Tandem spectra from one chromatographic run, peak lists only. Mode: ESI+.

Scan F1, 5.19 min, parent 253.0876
253.091 ... 10
195.037 ... 100
134.979 ... 6
116.968 ... 68
59.063 ... 38

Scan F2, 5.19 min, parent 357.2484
357.250 ... 100
348.739 ... 9
348.243 ... 43
340.351 ... 7
340.196 ... 7
294.203 ... 6
236.237 ... 18
222.024 ... 14
184.071 ... 6
162.949 ... 25
118.939 ... 4
118.916 ... 5
59.063 ... 5
58.069 ... 3

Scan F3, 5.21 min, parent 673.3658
479.422 ... 20
195.036 ... 77
184.076 ... 100

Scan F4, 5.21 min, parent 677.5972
186.078 ... 17
185.076 ... 34
184.073 ... 100

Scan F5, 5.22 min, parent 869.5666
869.566 ... 27
675.538 ... 100
184.073 ... 20

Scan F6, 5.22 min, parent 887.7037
887.693 ... 90
870.722 ... 5
870.656 ... 50
603.409 ... 100
277.221 ... 4

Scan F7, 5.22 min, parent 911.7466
911.749 ... 85
894.748 ... 12
894.716 ... 20
599.434 ... 100
291.213 ... 5
233.175 ... 6
175.133 ... 8

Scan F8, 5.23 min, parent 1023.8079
1023.803 ... 36
843.563 ... 4
829.614 ... 4
697.522 ... 100
675.537 ... 42
638.489 ... 6
638.457 ... 36
518.506 ... 5
501.474 ... 5
184.074 ... 9

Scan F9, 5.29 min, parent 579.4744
579.466 ... 100
561.469 ... 15
526.450 ... 6
521.433 ... 6
503.425 ... 31
497.506 ... 9
445.402 ... 6
445.386 ... 6
445.362 ... 49
429.367 ... 46
385.221 ... 5
335.283 ... 8
195.033 ... 6
59.062 ... 29

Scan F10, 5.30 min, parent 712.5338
712.530 ... 46
701.555 ... 100
664.497 ... 14
664.468 ... 39
540.472 ... 21
184.074 ... 69
124.999 ... 5

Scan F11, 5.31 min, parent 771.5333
771.534 ... 100
713.570 ... 3
713.522 ... 17
713.481 ... 47
711.471 ... 6
577.406 ... 4
184.073 ... 13
59.061 ... 3

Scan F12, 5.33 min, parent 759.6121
701.558 ... 100
184.073 ... 32

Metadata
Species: Homo sapiens
Material: fasted plasma
Method: positive mode QTOF
Clinical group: bipolar disorder (type I)
Dataset: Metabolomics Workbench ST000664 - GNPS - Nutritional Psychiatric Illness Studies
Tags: Metabolomics Workbench, ST000664, MS analysis
